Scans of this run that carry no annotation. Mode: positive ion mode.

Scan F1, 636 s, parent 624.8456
ions <- data.frame(masses = c(622.0206, 226.9504, 216.9235, 158.9653, 623.0319, 540.0073, 477.9913, 621.9252, 622.9554, 558.0223, 134.9976, 218.9079, 158.9390, 475.9957, 284.9085, 393.9817, 200.9541, 216.8924),
  heights = c(100, 65, 48, 40, 20, 17, 15, 14, 8, 8, 7, 7, 7, 6, 6, 6, 6, 6))

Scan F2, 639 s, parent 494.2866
ions <- data.frame(masses = c(494.2865, 158.9661, 226.9484, 135.0050, 492.2589, 468.6514, 448.1635),
  heights = c(100, 10, 7, 7, 6, 5, 4))

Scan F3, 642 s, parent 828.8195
ions <- data.frame(masses = c(226.9508, 216.9236, 352.8929, 218.9228, 420.8848, 430.9149, 270.9735, 362.9369, 158.9629, 135.0042, 200.9538, 354.8929, 284.9142, 488.8697, 336.9189, 404.9152, 363.9341, 294.9045),
  heights = c(100, 31, 30, 18, 12, 11, 11, 10, 9, 8, 7, 6, 6, 5, 5, 5, 5, 5))

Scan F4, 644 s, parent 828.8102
ions <- data.frame(masses = c(226.9501, 216.9189, 158.9637, 352.8983, 200.9549, 218.9197, 362.9304, 420.8802, 284.9090, 494.2830, 135.0012, 362.9031, 226.9002, 270.9668, 184.0729, 422.8801, 488.8693, 404.9128),
  heights = c(100, 53, 40, 28, 18, 16, 16, 15, 15, 12, 12, 11, 10, 10, 8, 8, 7, 7))

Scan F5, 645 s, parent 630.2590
ions <- data.frame(masses = c(494.2864, 226.9511, 495.2872, 158.9624, 135.0034, 176.0580, 294.9381, 494.2051, 362.9268, 218.9251, 330.2100, 238.9496),
  heights = c(100, 39, 39, 26, 16, 12, 7, 7, 7, 7, 5, 5))

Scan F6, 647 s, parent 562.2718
ions <- data.frame(masses = c(494.2855, 495.2900, 559.5034, 120.9875, 494.1413, 135.9982, 560.5223, 170.0819, 226.9447, 496.3001, 135.0016, 559.2660, 298.9818, 134.9820, 290.9314, 282.2845, 310.1489, 158.9627),
  heights = c(100, 33, 11, 8, 8, 7, 7, 6, 6, 6, 6, 5, 5, 5, 5, 5, 5, 5))

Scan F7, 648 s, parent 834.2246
ions <- data.frame(masses = c(226.9527, 494.2838, 362.9178, 495.2874, 158.9630, 430.9167, 270.9762, 630.2668, 294.9390, 562.2645, 354.8851, 498.9079, 200.9510, 631.2583, 226.8878, 218.9207, 494.1946, 430.8777),
  heights = c(100, 45, 37, 17, 17, 16, 16, 15, 14, 12, 12, 11, 9, 8, 8, 7, 6, 6))

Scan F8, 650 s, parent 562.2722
ions <- data.frame(masses = c(494.2835, 495.2910, 559.5198, 158.9677, 496.2987, 560.4861, 135.0039, 494.1994, 496.2733, 226.9556, 559.4783, 226.9195, 222.9169, 371.1801, 493.0127, 357.1567),
  heights = c(100, 20, 14, 13, 10, 9, 9, 8, 8, 7, 6, 5, 5, 5, 4, 4))

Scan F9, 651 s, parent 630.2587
ions <- data.frame(masses = c(494.2795, 226.9515, 495.2852, 158.9618, 218.9090, 496.3013, 270.9754, 494.1425, 120.9770, 497.2745, 135.0021, 191.9372, 293.0045, 496.2668, 162.0498, 358.9185, 277.2239),
  heights = c(100, 55, 30, 21, 10, 8, 8, 8, 7, 7, 6, 6, 6, 6, 5, 5, 5))

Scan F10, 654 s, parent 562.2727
ions <- data.frame(masses = c(494.2786, 495.2904, 226.9476, 559.5226, 165.0110, 496.2698, 494.1840, 135.0069, 150.9348, 492.2667, 306.0165, 515.3295, 162.9076, 559.4618),
  heights = c(100, 23, 22, 12, 10, 9, 8, 5, 5, 5, 5, 5, 5, 5))

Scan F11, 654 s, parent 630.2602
ions <- data.frame(masses = c(494.2864, 226.9517, 495.2922, 158.9664, 218.9115, 496.2786, 216.9217, 162.0479, 176.0361, 286.9851, 294.9471),
  heights = c(100, 42, 27, 20, 15, 10, 5, 5, 5, 5, 5))

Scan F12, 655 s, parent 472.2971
ions <- data.frame(masses = c(472.2999, 135.0051, 454.2941, 200.9500, 397.2680, 134.0202, 454.2397, 470.2860, 455.2628),
  heights = c(100, 64, 28, 13, 11, 10, 10, 6, 5))

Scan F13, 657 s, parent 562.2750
ions <- data.frame(masses = c(494.2837, 495.2865, 135.0012, 226.9451, 559.5121, 560.5188, 494.1206, 559.4515, 289.9021, 271.0099, 495.4604),
  heights = c(100, 34, 18, 11, 9, 7, 7, 6, 4, 4, 4))

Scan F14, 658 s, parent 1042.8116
ions <- data.frame(masses = c(226.9522, 430.9056, 362.9197, 294.9351, 498.9066, 566.8925, 158.9638, 270.9748, 431.9105, 294.9097, 495.2890, 702.8790, 135.0074, 494.2814, 634.8229, 631.2584, 362.8456, 364.9228),
  heights = c(100, 85, 72, 37, 25, 25, 21, 17, 15, 14, 11, 10, 10, 10, 8, 8, 7, 7))

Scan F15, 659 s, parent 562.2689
ions <- data.frame(masses = c(494.2859, 495.2889, 560.5222, 559.5210, 226.9460, 158.9533, 496.2893, 222.9775, 162.0532, 495.2002, 134.9913, 494.1985, 323.2090, 334.6572),
  heights = c(100, 35, 16, 13, 10, 9, 8, 7, 7, 7, 6, 6, 5, 5))

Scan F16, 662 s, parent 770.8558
ions <- data.frame(masses = c(226.9515, 362.9257, 158.9672, 430.9080, 294.9337, 495.2910, 227.9553, 270.9792, 495.2612, 228.9645),
  heights = c(100, 14, 13, 7, 6, 4, 4, 3, 2, 2))

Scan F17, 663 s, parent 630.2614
ions <- data.frame(masses = c(494.2782, 226.9505, 495.2878, 158.9659, 156.9891, 226.8797, 135.0044, 494.1978, 176.0637, 158.0255, 496.2900, 270.9655, 244.9855, 493.2557, 442.1990),
  heights = c(100, 51, 33, 31, 12, 10, 9, 9, 8, 7, 7, 6, 6, 6, 6))

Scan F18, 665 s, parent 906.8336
ions <- data.frame(masses = c(226.9520, 362.9300, 430.9132, 294.9405, 158.9641, 498.9076, 566.9014, 498.8752, 495.2665, 363.9426, 634.8883, 270.9740, 362.8625, 363.9157, 223.1639, 304.9938, 134.9719, 244.9796),
  heights = c(100, 41, 30, 15, 13, 8, 5, 5, 5, 4, 3, 3, 3, 2, 2, 2, 2, 2))

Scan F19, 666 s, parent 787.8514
ions <- data.frame(masses = c(226.9549, 176.0684, 243.9396, 158.9674, 312.0455, 244.9922, 362.9289, 135.0025, 294.9098, 184.0692, 336.9111, 270.9852, 270.9554, 200.9533, 311.9333, 243.9036, 189.0609, 314.9938),
  heights = c(100, 17, 17, 15, 15, 12, 10, 10, 8, 8, 8, 8, 7, 6, 6, 6, 6, 6))

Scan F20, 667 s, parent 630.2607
ions <- data.frame(masses = c(494.2857, 226.9506, 495.2957, 158.9622, 495.2514, 176.0656, 496.2835, 496.2372, 496.3262, 494.1768, 162.0491, 492.2619, 493.2505, 190.9635),
  heights = c(100, 45, 30, 25, 13, 8, 7, 6, 5, 5, 5, 5, 5, 4))

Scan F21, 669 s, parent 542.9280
ions <- data.frame(masses = c(135.0025, 200.9542, 270.9767, 202.9879, 341.1978, 256.2602, 204.0125, 272.9802, 226.9283, 271.9817, 204.9812, 284.3117),
  heights = c(100, 26, 11, 9, 7, 6, 6, 5, 5, 5, 5, 5))

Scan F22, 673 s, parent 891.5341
ions <- data.frame(masses = c(226.9512, 158.9628, 270.9775, 276.9488, 362.9250, 227.9518, 200.9484, 430.9204, 134.9992, 361.2969, 540.8698, 312.0011, 616.8894, 687.5806, 276.8735),
  heights = c(100, 90, 11, 10, 8, 8, 6, 5, 5, 4, 4, 4, 4, 4, 4))

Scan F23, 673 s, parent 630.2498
ions <- data.frame(masses = c(494.2850, 226.9492, 495.2891, 158.9661, 288.9624, 216.9260, 496.3090),
  heights = c(100, 32, 27, 17, 7, 5, 4))

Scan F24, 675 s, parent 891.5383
ions <- data.frame(masses = c(226.9510, 158.9650, 270.9756, 200.9483, 420.8793, 494.2624, 362.9166, 430.9104, 567.8591, 158.9377, 754.5330, 276.9522, 156.9805, 348.9895, 120.9859),
  heights = c(100, 96, 21, 11, 7, 6, 6, 5, 5, 5, 5, 5, 5, 4, 4))

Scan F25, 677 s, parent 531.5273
ions <- data.frame(masses = c(531.5195, 158.9632, 226.9523, 327.2322, 192.9971, 107.9728, 461.3074, 329.2360, 200.9494, 192.9452, 259.0741, 120.9898),
  heights = c(100, 16, 14, 6, 5, 5, 5, 5, 5, 4, 4, 4))

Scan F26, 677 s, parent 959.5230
ions <- data.frame(masses = c(226.9490, 158.9649, 294.9322, 362.9216, 270.9789, 430.8724, 702.8324, 336.9214, 135.0146, 494.2148, 895.7768, 160.9618, 498.8681, 200.9575, 300.9850, 620.2359, 227.9675, 264.9628),
  heights = c(100, 32, 18, 8, 5, 4, 4, 3, 3, 3, 3, 3, 3, 3, 3, 3, 3, 3))

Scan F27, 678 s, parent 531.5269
ions <- data.frame(masses = c(531.5238, 158.9675, 226.9544, 321.1578, 260.9799, 134.0206, 148.0376, 159.9618),
  heights = c(100, 17, 9, 5, 4, 4, 4, 4))

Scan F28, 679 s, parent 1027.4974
ions <- data.frame(masses = c(226.9509, 158.9650, 362.9196, 270.9706, 294.9454, 430.9162, 474.9138, 494.2834, 227.9506, 200.9565, 498.8735, 378.9684, 154.9740, 420.8736, 216.9226, 158.9418, 237.8056, 245.9422),
  heights = c(100, 24, 14, 13, 12, 11, 9, 7, 5, 5, 5, 5, 4, 4, 4, 4, 4, 4))

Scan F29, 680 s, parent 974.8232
ions <- data.frame(masses = c(226.9524, 362.9272, 430.8997, 294.9397, 498.9020, 158.9578, 566.8619, 566.8962, 363.9299, 562.2704, 631.2659, 430.7959, 495.2694, 420.8780, 226.9050, 228.9515, 676.0106, 294.8808),
  heights = c(100, 54, 30, 23, 22, 12, 8, 6, 5, 4, 4, 4, 4, 3, 3, 3, 3, 3))

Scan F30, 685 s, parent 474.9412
ions <- data.frame(masses = c(135.0032, 472.3068, 473.2945, 136.9977, 472.2513, 132.9886, 270.9773, 397.2684, 203.0538, 134.9723, 134.0079, 397.2065, 136.0080, 226.9495),
  heights = c(100, 47, 25, 13, 13, 12, 11, 9, 8, 7, 6, 6, 6, 5))

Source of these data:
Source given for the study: animalia
Instrument: maXis
Preparation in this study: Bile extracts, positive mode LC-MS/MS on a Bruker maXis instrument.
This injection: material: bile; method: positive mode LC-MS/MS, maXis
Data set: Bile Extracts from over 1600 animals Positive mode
